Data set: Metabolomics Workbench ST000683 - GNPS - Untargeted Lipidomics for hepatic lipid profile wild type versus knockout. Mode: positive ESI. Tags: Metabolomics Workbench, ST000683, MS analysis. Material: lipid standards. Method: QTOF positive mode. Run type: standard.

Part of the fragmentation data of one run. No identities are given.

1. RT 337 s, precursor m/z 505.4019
{[59.063] 17; [115.085] 2; [149.032] 1; [150.032] 1; [165.086] 2; [197.046] 1; [271.119] 2; [445.140] 1; [487.419] 1; [488.341] 3; [505.401] 100}

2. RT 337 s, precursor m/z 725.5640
{[59.062] 10; [301.128] 3; [301.151] 22; [335.124] 100; [335.241] 9; [335.265] 3; [413.221] 4; [413.261] 89; [413.304] 4; [447.339] 27; [447.358] 23; [627.533] 2; [663.864] 15; [664.453] 7; [664.659] 5; [667.520] 7; [708.477] 10}

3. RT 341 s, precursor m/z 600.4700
{[133.084] 2; [177.111] 1; [299.184] 1; [313.273] 3; [327.214] 8; [355.246] 1; [383.287] 1; [383.322] 2; [411.350] 13; [413.270] 2; [415.251] 6; [439.347] 3; [467.374] 10; [495.396] 3; [565.479] 7; [583.459] 6; [583.505] 1; [600.474] 100}

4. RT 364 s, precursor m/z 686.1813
{[149.023] 7; [167.034] 2; [205.086] 2; [207.032] 3; [223.064] 8; [266.999] 10; [279.160] 9; [281.051] 17; [297.082] 7; [341.016] 3; [355.069] 77; [371.100] 69; [373.080] 4; [391.285] 26; [429.089] 8; [669.157] 3; [686.180] 100}

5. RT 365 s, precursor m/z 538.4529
{[59.063] 27; [88.111] 5; [223.066] 11; [260.141] 6; [268.179] 8; [281.049] 11; [283.050] 14; [283.264] 7; [301.145] 9; [478.079] 8; [478.427] 5; [480.253] 18; [480.266] 6; [521.146] 12; [521.344] 7; [521.464] 5; [521.513] 5; [538.457] 100}

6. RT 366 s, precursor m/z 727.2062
{[58.893] 1; [59.063] 15; [335.119] 3; [336.148] 2; [337.116] 1; [449.342] 4; [449.362] 13; [454.368] 2; [602.134] 2; [633.868] 1; [664.916] 2; [666.914] 1; [667.003] 1; [667.289] 2; [667.517] 1; [727.204] 100}

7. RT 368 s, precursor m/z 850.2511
{[207.032] 1; [221.084] 2; [223.064] 4; [266.999] 5; [281.051] 11; [297.083] 4; [341.018] 12; [355.070] 43; [371.101] 33; [389.112] 1; [415.037] 2; [429.088] 18; [445.120] 21; [503.108] 6; [519.139] 4; [577.127] 3; [815.213] 18; [850.251] 100}

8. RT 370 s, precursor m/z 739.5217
{[556.506] 57; [680.498] 100; [737.214] 2}

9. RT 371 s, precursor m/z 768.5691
{[88.114] 3; [556.499] 11; [579.526] 6; [580.539] 3; [581.539] 9; [582.550] 3; [583.543] 10; [680.483] 5; [680.509] 13; [681.490] 1; [681.516] 1; [739.569] 54; [740.574] 15; [751.569] 1; [768.563] 100}

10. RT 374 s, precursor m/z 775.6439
{[184.073] 22; [717.588] 100; [775.641] 17}

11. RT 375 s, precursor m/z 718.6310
{[125.000] 5; [184.073] 100; [185.076] 34; [700.581] 10; [716.301] 5}

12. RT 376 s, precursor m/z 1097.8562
{[556.509] 5; [680.501] 16; [739.572] 100; [740.574] 21; [1097.861] 45}

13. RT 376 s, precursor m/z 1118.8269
{[184.072] 24; [680.487] 4; [680.516] 2; [717.587] 90; [718.586] 33; [718.611] 16; [719.581] 6; [719.612] 4; [739.574] 20; [740.576] 6; [741.566] 2; [1118.839] 100}

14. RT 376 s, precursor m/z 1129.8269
{[184.074] 5; [554.225] 1; [556.500] 2; [557.506] 1; [680.488] 4; [717.587] 26; [718.593] 16; [719.551] 1; [719.599] 2; [739.569] 31; [739.626] 1; [740.562] 7; [740.596] 6; [741.572] 2; [944.504] 1; [1099.846] 1; [1126.249] 3; [1129.824] 100}

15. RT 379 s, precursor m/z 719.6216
{[125.000] 2; [184.073] 100; [185.076] 34; [186.077] 15; [701.585] 6; [717.302] 3}

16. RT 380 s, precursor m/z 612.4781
{[167.036] 3; [207.100] 4; [223.097] 10; [225.111] 7; [233.082] 3; [251.092] 24; [269.103] 41; [287.114] 5; [477.395] 15; [499.232] 4; [500.245] 12; [521.387] 14; [539.393] 56; [549.453] 4; [556.303] 10; [556.421] 5; [595.488] 3; [612.484] 100}

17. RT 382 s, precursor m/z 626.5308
{[139.114] 3; [165.130] 5; [171.106] 3; [183.140] 3; [199.137] 3; [217.136] 3; [241.195] 3; [259.210] 3; [277.219] 41; [291.230] 9; [295.229] 53; [309.243] 73; [313.276] 3; [327.253] 45; [353.265] 4; [355.064] 3; [591.503] 26; [609.508] 100}

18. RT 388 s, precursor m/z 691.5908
{[88.113] 3; [301.141] 28; [413.266] 100; [691.596] 26}

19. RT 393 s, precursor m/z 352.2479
{[59.062] 2; [74.098] 100; [86.096] 4; [88.110] 2; [149.022] 3; [270.276] 2; [279.091] 6; [310.184] 2; [335.262] 6; [352.248] 79}

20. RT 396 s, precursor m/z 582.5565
{[59.063] 9; [191.106] 10; [235.095] 6; [253.109] 16; [283.269] 11; [301.141] 7; [302.142] 17; [303.141] 12; [304.153] 11; [473.361] 15; [491.372] 39; [501.436] 9; [523.403] 20; [547.424] 23; [547.443] 10; [565.453] 46; [565.507] 6; [582.551] 100}

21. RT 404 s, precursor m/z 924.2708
{[207.032] 1; [221.084] 2; [223.063] 3; [266.999] 4; [281.051] 8; [297.082] 3; [341.018] 11; [355.070] 33; [371.102] 34; [415.036] 2; [429.089] 30; [445.121] 22; [503.107] 5; [519.140] 5; [577.128] 1; [651.143] 2; [889.234] 21; [924.270] 100}

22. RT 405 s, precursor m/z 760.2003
{[184.073] 3; [207.031] 2; [223.063] 5; [266.999] 7; [281.051] 9; [297.082] 2; [341.019] 5; [355.069] 42; [371.100] 50; [429.089] 11; [445.121] 8; [447.099] 2; [760.201] 100}

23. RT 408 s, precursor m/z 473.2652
{[59.063] 8; [88.113] 2; [129.056] 2; [301.137] 4; [386.332] 1; [390.281] 2; [412.974] 2; [413.266] 67; [415.258] 2; [415.276] 2; [417.211] 1; [456.409] 5; [473.265] 100}

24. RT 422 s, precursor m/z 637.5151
{[59.063] 10; [83.088] 1; [88.112] 2; [219.081] 1; [283.265] 4; [284.253] 1; [284.269] 2; [309.269] 2; [309.278] 3; [321.208] 2; [577.299] 2; [619.520] 3; [619.559] 2; [620.422] 1; [637.513] 100}

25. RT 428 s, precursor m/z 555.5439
{[253.272] 3; [254.275] 2; [264.269] 12; [265.271] 31; [266.274] 24; [267.278] 7; [283.283] 4; [284.285] 4; [507.522] 2; [519.523] 9; [535.526] 9; [537.534] 100; [555.545] 23}

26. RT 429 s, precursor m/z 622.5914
{[59.062] 2; [71.062] 23; [517.457] 4; [534.512] 1; [536.535] 6; [605.490] 18; [622.592] 100}

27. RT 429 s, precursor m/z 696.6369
{[112.086] 2; [145.108] 27; [408.267] 4; [409.265] 2; [535.524] 6; [579.533] 8; [580.535] 3; [581.539] 100; [679.510] 4; [696.635] 23}

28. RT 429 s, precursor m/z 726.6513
{[158.091] 4; [174.086] 2; [175.118] 100; [574.501] 3; [579.482] 2; [726.646] 51}

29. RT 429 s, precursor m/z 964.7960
{[413.267] 19; [574.518] 100; [964.792] 59}

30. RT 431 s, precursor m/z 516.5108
{[264.267] 100; [516.514] 76}

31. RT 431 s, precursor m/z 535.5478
{[252.267] 9; [253.271] 8; [264.268] 90; [265.272] 100; [271.282] 2; [282.279] 11; [283.282] 13; [505.518] 8; [517.518] 27}

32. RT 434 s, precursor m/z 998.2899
{[221.084] 1; [223.064] 1; [266.999] 2; [281.052] 7; [297.083] 1; [341.018] 7; [355.071] 20; [371.102] 21; [415.037] 1; [429.090] 16; [445.121] 15; [503.108] 8; [519.140] 3; [725.169] 1; [741.196] 1; [947.216] 1; [963.254] 14; [998.292] 100}

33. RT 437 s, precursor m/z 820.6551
{[184.073] 11; [762.599] 100; [820.653] 20}

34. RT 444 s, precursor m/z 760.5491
{[184.072] 3; [445.203] 3; [468.783] 2; [492.347] 12; [493.346] 2; [579.535] 23; [580.540] 4; [625.433] 2; [625.916] 2; [628.269] 4; [671.328] 2; [700.482] 2; [717.485] 2; [739.030] 4; [739.530] 4; [758.128] 2; [758.500] 4; [760.552] 100}

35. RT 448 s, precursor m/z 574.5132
{[149.023] 22; [205.085] 18; [278.280] 2; [279.159] 46; [296.186] 3; [574.514] 100}

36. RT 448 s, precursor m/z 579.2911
{[301.139] 100; [579.294] 21}

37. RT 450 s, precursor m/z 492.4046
{[60.083] 3; [101.108] 2; [102.128] 100; [149.023] 4; [363.168] 2; [391.290] 3; [410.433] 3; [475.296] 4; [492.405] 86}

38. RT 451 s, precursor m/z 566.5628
{[59.063] 9; [175.119] 9; [195.101] 21; [223.097] 17; [241.106] 32; [264.268] 24; [278.297] 9; [282.288] 7; [465.388] 36; [475.404] 15; [492.342] 8; [493.387] 100; [505.460] 8; [508.467] 7; [536.826] 9; [548.541] 53; [549.456] 32; [549.485] 9}

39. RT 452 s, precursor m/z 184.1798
{[59.064] 10; [82.998] 12; [84.083] 17; [96.088] 1; [101.008] 8; [101.107] 55; [124.026] 6; [125.106] 4; [142.071] 6; [142.091] 1; [142.102] 2; [143.053] 7; [161.057] 4; [165.960] 2; [166.125] 3; [167.036] 5; [184.180] 100}

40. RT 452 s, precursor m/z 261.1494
{[98.976] 100; [99.981] 23; [140.001] 32; [141.038] 5; [141.051] 5; [142.038] 3; [158.993] 4; [159.035] 35; [159.072] 4; [159.992] 5; [160.004] 12; [160.033] 3; [200.061] 8; [200.973] 8; [201.023] 8; [202.135] 4; [226.148] 9; [261.153] 4}

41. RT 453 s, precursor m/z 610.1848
{[147.065] 2; [221.081] 8; [266.999] 7; [281.050] 7; [311.261] 2; [313.273] 3; [326.965] 2; [337.273] 2; [339.284] 2; [355.069] 39; [400.985] 4; [415.035] 3; [489.052] 2; [575.497] 8; [577.117] 1; [608.230] 1; [610.182] 100}

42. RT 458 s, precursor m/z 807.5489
{[70.068] 3; [112.086] 4; [143.154] 11; [144.109] 2; [144.156] 6; [145.108] 37; [552.337] 2; [579.540] 6; [608.394] 8; [608.431] 2; [663.435] 1; [663.465] 6; [664.453] 32; [685.462] 2; [706.442] 1; [706.466] 2; [720.553] 2; [807.560] 100}

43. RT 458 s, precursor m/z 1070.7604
{[495.263] 3; [551.331] 5; [607.389] 11; [663.453] 100; [680.480] 29; [1070.744] 12}

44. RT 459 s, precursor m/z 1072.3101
{[221.084] 1; [266.999] 2; [281.051] 5; [297.084] 1; [341.017] 5; [355.070] 18; [371.101] 16; [415.035] 1; [429.088] 11; [445.119] 12; [503.105] 6; [519.137] 2; [577.123] 2; [664.457] 1; [665.458] 1; [1021.235] 1; [1037.270] 12; [1072.308] 100}

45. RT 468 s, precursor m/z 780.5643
{[86.098] 1; [117.100] 1; [118.041] 2; [118.123] 15; [221.052] 1; [223.045] 1; [474.338] 1; [581.535] 1; [663.451] 1; [720.452] 1; [722.480] 1; [727.611] 2; [744.460] 11; [744.510] 1; [745.621] 6; [745.652] 3; [763.639] 1; [780.567] 100}

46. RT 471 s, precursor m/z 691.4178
{[301.141] 34; [413.265] 100; [691.418] 30}

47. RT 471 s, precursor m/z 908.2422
{[207.041] 1; [223.064] 2; [266.998] 3; [281.051] 5; [297.084] 2; [341.018] 4; [355.072] 14; [371.100] 15; [429.090] 6; [445.117] 9; [447.101] 1; [503.109] 1; [519.138] 2; [786.503] 1; [792.568] 1; [813.352] 1; [848.421] 1; [908.234] 100}

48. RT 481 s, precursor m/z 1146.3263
{[221.084] 1; [266.999] 2; [281.051] 4; [297.082] 1; [341.019] 4; [355.071] 15; [371.102] 14; [415.037] 1; [429.089] 13; [445.120] 11; [503.107] 5; [519.140] 2; [577.129] 1; [651.147] 1; [889.230] 1; [1095.261] 1; [1111.292] 14; [1146.328] 100}

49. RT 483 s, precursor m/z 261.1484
{[98.977] 100; [99.979] 24; [140.003] 23; [141.005] 30; [141.039] 10; [142.037] 7; [158.996] 28; [159.032] 19; [159.912] 5; [160.001] 17; [160.035] 20; [200.027] 8; [200.060] 10; [201.027] 12; [201.062] 30; [202.121] 5; [242.968] 6; [244.132] 5}

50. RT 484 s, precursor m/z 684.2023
{[73.048] 1; [147.065] 1; [207.032] 2; [221.085] 5; [266.999] 2; [281.052] 3; [295.104] 1; [324.988] 1; [341.019] 17; [355.069] 11; [400.987] 2; [429.089] 27; [445.121] 1; [475.000] 1; [489.058] 1; [684.204] 100}

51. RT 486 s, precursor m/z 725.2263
{[59.064] 9; [175.116] 5; [335.118] 24; [335.135] 20; [413.273] 20; [552.347] 15; [553.338] 20; [609.395] 32; [610.571] 17; [610.585] 6; [643.486] 6; [643.523] 18; [664.470] 19; [665.420] 11; [665.461] 100; [665.487] 21; [666.461] 6; [725.219] 95}

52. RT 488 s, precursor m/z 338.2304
{[59.062] 100; [60.065] 19; [60.082] 18; [83.086] 2; [98.977] 2; [149.021] 4; [149.135] 3; [205.087] 3; [255.156] 2; [256.264] 2; [279.150] 2; [279.167] 2; [280.094] 6; [280.170] 2; [296.153] 2; [303.306] 8; [321.315] 13}

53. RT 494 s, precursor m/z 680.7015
{[439.200] 5; [495.264] 18; [551.326] 20; [607.390] 29; [663.452] 100; [680.702] 5}

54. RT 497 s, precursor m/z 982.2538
{[223.065] 1; [266.998] 2; [281.049] 4; [297.081] 1; [341.018] 4; [355.069] 12; [371.101] 13; [415.039] 1; [429.088] 7; [445.121] 10; [503.107] 2; [519.137] 2; [595.137] 1; [922.175] 1; [982.255] 100}

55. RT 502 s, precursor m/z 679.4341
{[399.117] 3; [455.180] 9; [511.243] 57; [567.306] 25; [581.537] 5; [623.367] 28; [662.456] 5; [663.452] 4; [679.444] 100}

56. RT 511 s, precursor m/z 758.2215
{[147.066] 2; [207.033] 1; [221.084] 3; [266.999] 1; [281.051] 17; [295.103] 1; [326.966] 2; [341.018] 7; [355.069] 5; [415.036] 5; [429.089] 9; [475.003] 1; [503.107] 13; [755.800] 1; [758.221] 100}

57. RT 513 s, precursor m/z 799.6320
{[59.062] 100; [113.136] 10; [149.025] 31; [175.115] 13; [219.083] 14; [280.174] 9; [391.281] 89; [392.290] 89; [413.268] 9; [515.374] 12; [636.595] 58; [695.844] 8; [737.437] 11; [737.458] 19; [739.599] 9; [739.799] 9; [740.018] 18; [748.510] 17}

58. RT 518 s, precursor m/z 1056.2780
{[223.064] 1; [266.996] 1; [281.051] 2; [297.083] 1; [341.016] 4; [355.068] 10; [371.099] 13; [415.034] 1; [429.087] 6; [445.117] 8; [503.098] 1; [503.123] 1; [519.142] 2; [1056.270] 100}

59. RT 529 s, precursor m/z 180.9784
{[54.988] 5; [61.066] 5; [71.955] 6; [77.037] 5; [85.032] 3; [98.976] 100; [117.055] 10; [121.028] 6; [121.094] 6; [121.124] 19; [121.959] 8; [122.981] 15; [123.080] 10; [140.001] 25; [153.065] 3; [163.117] 5; [163.968] 10; [180.981] 31}

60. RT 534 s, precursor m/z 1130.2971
{[223.066] 1; [266.998] 1; [281.052] 3; [297.084] 1; [341.017] 3; [355.070] 10; [371.101] 13; [415.036] 1; [429.088] 6; [445.119] 10; [503.107] 2; [519.140] 2; [1130.297] 100}

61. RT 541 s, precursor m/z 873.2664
{[59.063] 4; [175.116] 2; [184.073] 1; [197.103] 1; [601.518] 1; [664.911] 1; [699.465] 1; [699.497] 1; [777.795] 1; [813.185] 1; [813.421] 1; [813.687] 1; [873.267] 100}

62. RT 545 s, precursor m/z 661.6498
{[301.137] 2; [346.338] 7; [360.354] 10; [626.611] 100; [644.621] 4; [661.647] 12}

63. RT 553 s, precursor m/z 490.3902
{[59.062] 2; [100.112] 33; [212.171] 5; [285.183] 5; [305.103] 4; [407.185] 3; [430.146] 2; [455.321] 5; [473.277] 7; [473.397] 8; [490.393] 100}

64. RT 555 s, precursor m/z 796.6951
{[495.401] 42; [509.470] 6; [523.472] 12; [579.538] 5; [607.562] 34; [607.601] 5; [680.573] 8; [680.618] 27; [680.639] 20; [681.621] 8; [698.615] 5; [701.294] 11; [736.516] 14; [745.510] 17; [747.489] 16; [763.518] 16; [779.575] 32; [796.687] 100}

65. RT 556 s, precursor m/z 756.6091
{[337.242] 19; [355.251] 1; [397.290] 2; [416.309] 1; [636.528] 1; [696.588] 33; [756.608] 100}

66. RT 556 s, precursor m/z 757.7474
{[100.113] 5; [337.244] 43; [338.247] 30; [341.017] 3; [360.347] 3; [397.300] 2; [398.295] 6; [417.310] 4; [696.584] 6; [696.597] 2; [697.590] 100; [755.202] 4; [757.742] 12}

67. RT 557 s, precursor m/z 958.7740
{[301.141] 27; [663.453] 4; [680.623] 100; [958.773] 40}

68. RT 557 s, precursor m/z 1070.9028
{[413.266] 81; [663.453] 6; [680.618] 100; [1070.895] 89}

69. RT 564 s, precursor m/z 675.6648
{[360.352] 15; [640.628] 100; [658.636] 2; [675.664] 14}

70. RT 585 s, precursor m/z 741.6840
{[439.379] 2; [440.379] 3; [467.408] 12; [468.412] 21; [481.423] 1; [482.426] 2; [495.438] 11; [496.443] 24; [509.451] 1; [510.461] 1; [523.471] 7; [524.473] 19; [551.500] 2; [552.505] 7; [741.676] 100}

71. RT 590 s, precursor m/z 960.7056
{[173.133] 2; [177.163] 1; [255.211] 2; [259.241] 7; [357.242] 1; [639.438] 12; [643.469] 8; [673.505] 1; [883.556] 1; [900.462] 1; [900.746] 1; [925.790] 7; [943.802] 5; [957.740] 1; [960.698] 100}

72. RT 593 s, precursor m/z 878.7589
{[223.059] 6; [266.996] 12; [281.050] 19; [297.083] 7; [341.017] 13; [342.020] 6; [355.071] 39; [356.069] 11; [371.101] 44; [372.099] 12; [429.086] 9; [430.088] 8; [445.120] 17; [446.122] 8; [605.515] 7; [689.654] 6; [843.711] 7; [878.756] 100}

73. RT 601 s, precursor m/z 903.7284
{[461.360] 6; [573.483] 4; [632.498] 5; [645.502] 4; [701.567] 5; [715.582] 4; [716.592] 7; [717.598] 5; [731.583] 4; [744.618] 2; [745.593] 20; [759.611] 2; [761.589] 9; [773.628] 2; [789.607] 3; [857.719] 13; [901.709] 2; [903.725] 100}

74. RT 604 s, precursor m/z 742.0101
{[219.085] 1; [467.464] 1; [471.030] 1; [495.433] 1; [496.435] 1; [496.451] 1; [524.483] 1; [576.836] 1; [577.849] 24; [577.958] 1; [637.940] 1; [659.925] 10; [682.283] 1; [689.501] 1; [706.672] 2; [706.701] 1; [707.513] 2; [742.007] 100}
